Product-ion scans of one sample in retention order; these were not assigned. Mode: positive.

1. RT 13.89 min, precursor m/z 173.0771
132.984 4
133.108 3
173.077 100

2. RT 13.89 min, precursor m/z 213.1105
102.128 10
130.088 20
132.068 8
145.080 11
186.106 6
213.111 100

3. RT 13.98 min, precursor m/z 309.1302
82.945 8
83.083 7
90.974 10
95.074 9
123.040 10
137.987 9
153.004 10
160.100 12
162.996 8
181.080 8
202.084 8
203.064 10
234.890 5
240.905 9
243.944 6
307.148 7
307.187 14
307.222 8
309.126 100

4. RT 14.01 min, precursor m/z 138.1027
119.976 7
138.104 100

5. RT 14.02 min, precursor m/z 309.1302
84.079 10
90.977 33
107.966 16
132.036 6
209.003 6
226.944 17
242.920 13
253.140 10
258.909 6
267.060 9
267.132 5
269.005 5
286.881 8
291.245 8
296.035 8
307.146 11
309.130 100

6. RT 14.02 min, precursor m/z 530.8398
90.977 34
133.989 10
139.006 12
158.965 30
173.980 11
184.886 9
190.017 20
190.898 13
200.952 12
204.917 12
226.953 100
227.918 10
228.962 10
232.893 13
245.096 15
294.935 15
295.092 11
331.148 11
337.817 11
343.006 9
379.806 9
397.087 13

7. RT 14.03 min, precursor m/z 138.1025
109.074 5
138.102 100

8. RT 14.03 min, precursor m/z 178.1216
91.052 10
119.051 14
135.986 5
137.104 10
153.933 4
165.114 8
178.124 100

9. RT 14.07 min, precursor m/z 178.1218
119.049 27
120.082 11
137.111 16
138.089 14
145.961 8
178.120 100

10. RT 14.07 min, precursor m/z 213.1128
130.082 6
172.052 4
173.102 7
183.080 4
195.133 5
198.082 4
213.112 100

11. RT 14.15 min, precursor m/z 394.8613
90.975 36
108.989 8
135.005 14
158.920 11
158.963 46
186.107 10
191.021 9
226.923 16
226.950 100
227.956 8
228.952 7
235.132 15
258.904 7
312.999 8
352.898 6
354.075 11
369.965 14
393.153 9

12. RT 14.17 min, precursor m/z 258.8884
90.977 100
147.003 15
174.103 17
175.092 14
176.068 12
188.129 15
189.011 16
190.020 9
194.008 11
235.003 8
242.126 12
245.061 11
254.016 11
257.115 12
257.143 8

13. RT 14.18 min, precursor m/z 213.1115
130.084 7
154.091 8
170.186 8
183.081 6
184.022 4
213.111 100

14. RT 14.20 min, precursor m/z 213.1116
128.085 10
130.089 7
131.089 5
132.064 11
173.089 4
179.095 8
186.058 6
195.128 10
197.126 5
213.112 100

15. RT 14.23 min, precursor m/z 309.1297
90.974 11
104.045 10
158.964 19
162.095 11
164.922 7
175.949 8
228.124 5
240.983 14
242.063 11
247.117 5
248.006 7
252.877 8
274.067 11
288.114 5
307.192 16
309.132 100

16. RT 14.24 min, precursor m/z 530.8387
90.978 9
125.020 8
158.962 6
226.951 100
227.954 9
228.951 6
254.096 7
292.854 7
294.980 6
296.873 6
326.997 6
336.923 5
361.088 9
363.230 20
391.982 6
469.829 8
492.996 6
511.919 8
515.299 7
528.397 6
528.445 7
528.932 8

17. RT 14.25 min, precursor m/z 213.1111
132.067 3
173.063 5
173.098 7
187.081 4
198.096 2
213.112 100

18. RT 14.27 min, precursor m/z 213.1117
130.037 10
130.090 28
153.104 7
170.182 9
173.093 7
184.083 6
197.092 3
198.083 8
213.112 100

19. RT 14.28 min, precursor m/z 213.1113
130.087 21
132.132 3
157.088 4
174.102 5
198.937 9
213.111 100

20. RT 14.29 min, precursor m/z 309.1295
90.972 8
180.072 8
181.084 8
184.889 6
200.073 7
226.954 9
240.975 6
267.056 4
290.085 9
307.154 15
307.213 7
309.133 100

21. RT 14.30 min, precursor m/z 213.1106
107.951 96
119.048 100
130.078 68
153.102 64
162.991 96
170.083 39
181.062 75

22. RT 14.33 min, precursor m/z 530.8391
90.976 10
134.022 9
135.084 10
157.978 9
158.962 30
163.000 10
170.026 12
186.990 9
226.951 100
236.994 8
253.007 9
268.959 10
270.972 11
286.142 9
294.935 11
297.002 14
348.015 10
362.926 9
363.212 8
363.930 13
482.964 11
528.475 8

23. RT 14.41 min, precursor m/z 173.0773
113.034 7
130.105 6
145.073 5
151.936 4
173.078 100

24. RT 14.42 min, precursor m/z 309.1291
90.978 9
110.062 9
121.066 10
140.899 7
161.099 11
175.958 12
226.945 10
240.919 9
280.117 6
287.094 10
290.017 7
307.147 17
309.129 100

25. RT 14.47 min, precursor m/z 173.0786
102.058 7
130.060 6
133.075 3
133.927 8
148.975 3
173.077 100

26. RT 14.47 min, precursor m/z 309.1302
90.975 11
158.962 9
167.950 11
174.910 10
175.958 11
176.113 7
183.098 7
224.103 9
232.095 17
243.067 6
243.949 7
276.108 6
287.011 13
288.108 9
289.106 6
307.228 11
309.128 100

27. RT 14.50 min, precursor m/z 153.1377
152.082 8
152.114 14
153.063 5
153.138 100

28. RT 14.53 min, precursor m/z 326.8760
90.976 56
158.964 100
159.969 14
164.920 6
181.086 5
186.224 11
188.973 6
189.011 5
189.974 7
190.787 6
191.903 5
202.008 6
228.070 5
230.139 5
230.892 5
237.222 5
239.977 5
258.891 5
261.897 12
263.886 18
285.913 9
325.191 5

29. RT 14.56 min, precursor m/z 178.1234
91.052 9
119.050 26
133.082 5
133.975 6
137.104 9
149.086 9
162.101 8
163.083 6
178.125 100

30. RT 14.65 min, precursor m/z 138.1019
96.079 3
138.103 100

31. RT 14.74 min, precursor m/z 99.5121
78.998 7
87.005 3
88.003 24
89.002 13
92.947 6
97.008 100
97.973 4
98.008 13

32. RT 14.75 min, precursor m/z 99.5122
74.937 11
78.996 3
87.003 4
88.004 32
89.004 3
90.945 2
92.946 3
96.006 3
97.010 100
98.008 21

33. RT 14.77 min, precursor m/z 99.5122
74.937 2
76.918 3
79.000 11
83.995 3
87.004 11
88.004 58
89.003 7
94.942 2
95.007 3
96.008 2
97.010 100
98.006 15

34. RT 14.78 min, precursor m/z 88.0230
86.010 57
86.505 100

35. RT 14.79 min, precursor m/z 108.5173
78.997 7
82.014 5
87.004 7
88.006 12
89.010 9
91.007 6
95.001 9
97.011 19
98.013 100
99.011 7
99.934 3
100.014 18
106.018 6
107.003 7

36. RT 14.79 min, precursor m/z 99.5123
79.000 8
84.000 1
87.006 2
88.004 38
89.002 2
94.942 1
96.010 4
97.010 100
98.007 16

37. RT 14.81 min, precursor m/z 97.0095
77.001 6
83.940 10
85.008 24
87.003 100
88.007 13
90.949 11
94.012 16
95.011 33
97.008 41

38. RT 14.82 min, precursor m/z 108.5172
77.001 5
78.000 12
78.013 10
82.996 3
86.007 52
87.004 100
88.004 9
89.012 4
95.011 22
95.028 3
95.129 4
96.009 65
97.951 5
98.014 62
98.950 4
99.016 5
99.947 12
101.009 3
105.016 3
106.014 6
107.017 6

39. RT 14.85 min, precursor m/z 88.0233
74.936 6
77.003 5
77.999 14
78.999 4
86.007 100

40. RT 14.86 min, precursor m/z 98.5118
77.998 8
86.006 8
86.075 1
87.004 100
87.086 1
88.005 3
90.948 8
92.050 1
95.010 7
96.009 84
97.010 7

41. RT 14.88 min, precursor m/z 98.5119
77.001 1
77.999 7
79.019 1
86.007 8
87.004 100
87.067 1
88.004 3
88.952 1
90.007 2
90.948 3
92.945 1
95.010 4
96.010 75
97.009 7

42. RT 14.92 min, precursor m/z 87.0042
77.000 7
81.999 8
87.004 100

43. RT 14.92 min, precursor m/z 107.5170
77.003 40
79.023 69
79.943 14
86.007 65
95.013 100
96.946 12
97.952 31
98.039 7
98.112 23
100.961 16

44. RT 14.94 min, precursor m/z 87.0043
82.995 7
87.004 100

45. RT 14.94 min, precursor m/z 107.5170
77.003 8
81.017 8
86.006 100
88.954 8
89.950 7
90.948 7
95.012 55
95.085 11
96.008 12
97.951 6
97.987 18
98.945 11
104.998 10
105.087 5

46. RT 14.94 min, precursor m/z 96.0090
77.998 81
85.008 33
86.001 86
87.004 83
88.952 100
94.011 92

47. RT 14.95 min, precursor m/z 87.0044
74.937 1
76.935 1
77.999 9
84.961 8
87.004 100

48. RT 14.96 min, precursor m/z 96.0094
77.999 3
86.007 34
86.961 2
87.004 100
88.008 1
88.954 2
90.948 14
94.066 1
96.010 34

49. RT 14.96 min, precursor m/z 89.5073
77.999 7
82.997 1
86.007 6
87.004 100
88.004 4

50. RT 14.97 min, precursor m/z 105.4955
75.947 31
78.010 20
79.008 27
81.015 42
85.946 27
87.006 100
89.938 21
89.964 27
90.018 40
94.008 32
95.940 29
96.012 42
96.991 30
97.011 30
97.988 58
99.946 53
100.949 46
101.945 29
102.026 32
102.970 27
103.014 28

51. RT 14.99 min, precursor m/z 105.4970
81.017 100
85.008 38
87.002 30
88.883 52
88.954 38
90.018 38
90.948 33
91.959 70
93.958 47
94.008 20
96.011 37
99.937 50
102.018 57
103.019 60
103.948 20

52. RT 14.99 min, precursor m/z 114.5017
74.938 2
85.874 1
89.000 1
89.938 1
89.999 3
90.947 100
91.949 5
92.947 2
97.989 2
98.008 1
99.006 6
100.000 1
100.944 30
102.946 2
104.012 1
108.014 2
108.958 13
109.134 1
109.941 1
112.961 2

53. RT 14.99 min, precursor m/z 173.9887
83.929 24
84.958 41
90.902 42
97.968 34
102.948 41
131.950 33
131.999 41
140.953 22
141.958 23
143.972 33
143.998 36
149.938 71
149.963 25
150.013 44
151.984 37
152.979 22
153.964 26
155.974 100
158.964 26
159.968 41
160.988 50
163.979 41

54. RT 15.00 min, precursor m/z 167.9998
84.960 100
88.953 4
100.943 5
102.970 9
104.965 4
108.968 3
113.964 9
124.982 3
125.950 2
125.986 30
126.972 6
128.952 3
140.950 5
143.996 30
144.981 5
145.970 6
148.977 4
150.953 7
153.896 3
155.976 3
156.979 9
162.006 15

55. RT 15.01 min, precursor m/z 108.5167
77.999 7
86.007 9
87.004 100
88.005 1
90.947 5
95.012 4
96.010 37
97.007 1
99.014 2
99.948 14
100.944 1
105.015 2

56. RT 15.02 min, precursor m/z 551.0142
74.933 4
115.958 15
133.967 11
236.962 4
238.960 4
246.923 6
247.933 9
250.915 4
254.974 6
299.927 7
319.934 5
321.933 4
339.941 4
525.988 10
526.994 100
527.491 29
527.998 18
531.518 4
537.000 5
537.999 4
538.500 5
539.009 4

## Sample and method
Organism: Mus musculus
Acquired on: maXis
Study: CalTech murine model autism study
MassIVE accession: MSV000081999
